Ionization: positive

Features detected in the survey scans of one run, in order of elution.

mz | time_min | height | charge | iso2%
357.068 | 0.34 | 1.5e4 | - | -
369.408 | 0.35 | 5.6e4 | - | -
374.282 | 0.35 | 5.0e4 | - | -
389.359 | 0.35 | 4.8e4 | - | -
398.328 | 0.35 | 4.7e4 | - | -
399.360 | 0.35 | 4.2e4 | - | -
373.226 | 0.35 | 4.1e4 | - | -
369.261 | 0.35 | 3.9e4 | - | -
391.301 | 0.35 | 3.0e4 | - | -
391.341 | 0.35 | 2.5e4 | - | -
384.912 | 0.35 | 2.1e4 | - | -
372.330 | 0.35 | 1.9e4 | - | -
387.402 | 0.35 | 1.7e4 | - | -
373.259 | 0.35 | 1.5e4 | - | -
352.392 | 0.35 | 1.5e4 | - | -
355.245 | 0.35 | 1.5e4 | - | -
350.243 | 0.37 | 5.2e4 | - | -
375.234 | 0.37 | 4.6e4 | - | -
357.295 | 0.37 | 2.4e4 | - | -
386.276 | 0.37 | 2.3e4 | - | -
372.102 | 0.37 | 2.2e4 | - | -
353.361 | 0.37 | 1.8e4 | - | -
371.226 | 0.37 | 1.7e4 | - | -
368.247 | 0.37 | 1.7e4 | - | -
399.308 | 0.37 | 1.7e4 | - | -
400.960 | 0.40 | 1.4e4 | - | -
416.037 | 0.40 | 5.5e3 | - | -
423.199 | 0.41 | 2.6e4 | - | -
425.341 | 0.41 | 2.4e4 | - | -
414.326 | 0.41 | 1.4e4 | - | -
436.340 | 0.41 | 7.6e3 | - | -
416.353 | 0.41 | 6.5e3 | - | -
420.282 | 0.41 | 5.7e3 | - | -
414.308 | 0.41 | 4.7e3 | - | -
413.338 | 0.41 | 4.3e3 | - | -
449.350 | 0.43 | 2.2e4 | - | -
419.890 | 0.43 | 9.8e3 | - | -
449.324 | 0.43 | 8.9e3 | - | -
421.308 | 0.43 | 8.5e3 | - | -
406.249 | 0.43 | 8.2e3 | - | -
403.320 | 0.43 | 7.4e3 | - | -
405.282 | 0.43 | 7.0e3 | - | -
423.401 | 0.43 | 6.8e3 | - | -
419.332 | 0.43 | 6.6e3 | - | -
424.413 | 0.43 | 6.5e3 | - | -
403.264 | 0.43 | 6.5e3 | - | -
436.261 | 0.43 | 6.5e3 | - | -
415.175 | 0.43 | 5.7e3 | - | -
444.367 | 0.43 | 5.2e3 | - | -
409.257 | 0.44 | 2.1e4 | - | -
424.282 | 0.44 | 1.8e4 | - | -
407.225 | 0.44 | 1.5e4 | - | -
435.847 | 0.44 | 1.5e4 | - | -
446.916 | 0.44 | 1.4e4 | - | -
407.278 | 0.44 | 1.2e4 | - | -
442.355 | 0.44 | 9.5e3 | - | -
435.367 | 0.44 | 9.4e3 | - | -
447.258 | 0.44 | 9.2e3 | - | -
439.320 | 0.44 | 8.9e3 | - | -
405.421 | 0.44 | 8.5e3 | - | -
433.221 | 0.44 | 8.4e3 | - | -
408.420 | 0.44 | 7.8e3 | - | -
408.229 | 0.44 | 7.6e3 | - | -
405.210 | 0.44 | 5.9e3 | - | -
437.414 | 0.44 | 5.7e3 | - | -
436.374 | 0.44 | 5.2e3 | - | -
422.250 | 0.44 | 4.9e3 | - | -
408.309 | 0.45 | 5.0e4 | - | -
443.334 | 0.45 | 2.4e4 | - | -
441.385 | 0.45 | 2.3e4 | - | -
405.226 | 0.45 | 2.1e4 | - | -
435.235 | 0.45 | 1.7e4 | - | -
433.833 | 0.45 | 1.5e4 | - | -
443.389 | 0.45 | 1.3e4 | - | -
445.852 | 0.45 | 1.3e4 | - | -
408.208 | 0.45 | 1.2e4 | - | -
433.278 | 0.45 | 1.1e4 | - | -
425.288 | 0.45 | 1.0e4 | - | -
404.350 | 0.45 | 8.9e3 | - | -
413.377 | 0.45 | 8.3e3 | - | -
403.895 | 0.45 | 6.7e3 | - | -
400.306 | 0.45 | 6.3e3 | - | -
422.225 | 0.45 | 5.9e3 | - | -
422.966 | 0.45 | 5.6e3 | - | -
431.872 | 0.45 | 5.3e3 | - | -
428.892 | 0.45 | 4.1e3 | - | -
404.277 | 0.46 | 4.0e4 | - | -
425.325 | 0.46 | 2.8e4 | - | -
432.238 | 0.46 | 2.5e4 | - | -
436.309 | 0.46 | 2.3e4 | - | -
402.271 | 0.46 | 2.0e4 | - | -
433.245 | 0.46 | 1.6e4 | - | -
406.272 | 0.46 | 1.6e4 | - | -
404.311 | 0.46 | 1.4e4 | - | -
440.206 | 0.46 | 1.4e4 | - | -
418.369 | 0.46 | 1.3e4 | - | -
423.236 | 0.46 | 1.3e4 | - | -
418.859 | 0.46 | 1.2e4 | - | -
405.334 | 0.46 | 1.2e4 | - | -
432.384 | 0.46 | 1.2e4 | - | -
426.939 | 0.46 | 1.0e4 | - | -
429.260 | 0.46 | 9.8e3 | - | -
446.255 | 0.46 | 9.5e3 | - | -
403.202 | 0.46 | 9.2e3 | - | -
415.239 | 0.46 | 7.1e3 | - | -
412.127 | 0.46 | 6.9e3 | - | -
405.994 | 0.46 | 6.3e3 | 3 | -
407.353 | 0.46 | 5.8e3 | - | -
411.290 | 0.46 | 5.7e3 | - | -
427.193 | 0.46 | 4.7e3 | - | -
412.235 | 0.46 | 4.2e3 | - | -
425.378 | 0.47 | 5.5e4 | - | -
406.377 | 0.47 | 4.7e4 | - | -
413.354 | 0.47 | 3.5e4 | - | -
421.332 | 0.47 | 3.2e4 | - | -
415.144 | 0.47 | 2.8e4 | 1 | -
400.378 | 0.47 | 2.6e4 | - | -
437.326 | 0.47 | 1.5e4 | - | -
431.352 | 0.47 | 1.4e4 | - | -
448.173 | 0.47 | 1.2e4 | - | -
424.303 | 0.47 | 1.1e4 | - | -
426.431 | 0.47 | 1.0e4 | - | -
441.209 | 0.47 | 9.5e3 | - | -
447.403 | 0.47 | 9.3e3 | - | -
425.275 | 0.47 | 9.3e3 | - | -
426.959 | 0.47 | 8.9e3 | - | -
430.089 | 0.47 | 8.7e3 | - | -
417.260 | 0.47 | 8.6e3 | - | -
407.009 | 0.47 | 8.2e3 | - | -
448.388 | 0.47 | 7.8e3 | - | -
405.188 | 0.47 | 7.5e3 | - | -
424.203 | 0.47 | 6.3e3 | - | -
433.294 | 0.47 | 5.4e3 | - | -
417.299 | 0.47 | 5.3e3 | - | -
413.178 | 0.47 | 5.1e3 | - | -
440.361 | 0.47 | 4.7e3 | - | -
410.260 | 0.47 | 4.0e3 | - | -
417.372 | 0.49 | 3.5e4 | - | -
435.255 | 0.49 | 3.1e4 | - | -
423.346 | 0.49 | 2.6e4 | - | -
421.242 | 0.49 | 2.6e4 | - | -
415.320 | 0.49 | 1.5e4 | - | -
423.272 | 0.49 | 1.1e4 | - | -
424.961 | 0.49 | 1.1e4 | - | -
403.378 | 0.49 | 9.4e3 | - | -
437.435 | 0.49 | 8.9e3 | - | -
449.913 | 0.49 | 7.4e3 | - | -
427.255 | 0.49 | 6.4e3 | - | -
430.889 | 0.49 | 6.1e3 | - | -
433.005 | 0.49 | 6.1e3 | - | -
433.851 | 0.49 | 5.6e3 | - | -
444.420 | 0.49 | 5.5e3 | - | -
423.217 | 0.49 | 5.1e3 | - | -
444.261 | 0.49 | 4.9e3 | - | -
446.163 | 0.49 | 4.7e3 | - | -
400.283 | 0.49 | 4.7e3 | - | -
437.235 | 0.50 | 5.9e4 | - | -
403.307 | 0.50 | 4.4e4 | - | -
407.385 | 0.50 | 4.1e4 | 1 | -
419.352 | 0.50 | 3.8e4 | - | -
411.397 | 0.50 | 3.7e4 | - | -
407.336 | 0.50 | 3.5e4 | - | -
438.503 | 0.50 | 3.3e4 | 1 | -
410.386 | 0.50 | 3.0e4 | - | -
425.136 | 0.50 | 3.0e4 | - | -
411.362 | 0.50 | 2.8e4 | - | -
437.213 | 0.50 | 2.7e4 | - | -
417.160 | 0.50 | 2.5e4 | - | -
440.345 | 0.50 | 2.5e4 | - | -
433.868 | 0.50 | 2.1e4 | - | -
415.859 | 0.50 | 2.1e4 | - | -
433.905 | 0.50 | 1.9e4 | 1 | -
414.374 | 0.50 | 1.7e4 | 1 | -
419.260 | 0.50 | 1.7e4 | - | -
411.272 | 0.50 | 1.6e4 | - | -
421.349 | 0.50 | 1.6e4 | - | -
413.304 | 0.50 | 1.5e4 | - | -
404.327 | 0.50 | 1.4e4 | - | -
419.372 | 0.50 | 1.1e4 | - | -
410.472 | 0.50 | 1.0e4 | - | -
435.326 | 0.50 | 8.6e3 | - | -
431.326 | 0.50 | 8.2e3 | - | -
404.240 | 0.50 | 8.0e3 | - | -
414.938 | 0.50 | 8.0e3 | - | -
432.159 | 0.50 | 7.5e3 | - | -
421.293 | 0.50 | 7.1e3 | - | -
436.854 | 0.50 | 6.7e3 | - | -
432.907 | 0.50 | 6.4e3 | - | -
435.216 | 0.50 | 4.8e3 | - | -
401.842 | 0.50 | 4.7e3 | - | -
438.365 | 0.51 | 5.0e4 | - | -
407.315 | 0.51 | 4.9e4 | - | -
433.330 | 0.51 | 3.5e4 | - | -
423.363 | 0.51 | 3.3e4 | - | -
407.367 | 0.51 | 3.2e4 | - | -
427.393 | 0.51 | 3.1e4 | 1 | -
414.216 | 0.51 | 2.9e4 | - | -
446.296 | 0.51 | 2.7e4 | - | -
437.257 | 0.51 | 2.7e4 | - | -
429.089 | 0.51 | 2.3e4 | - | -
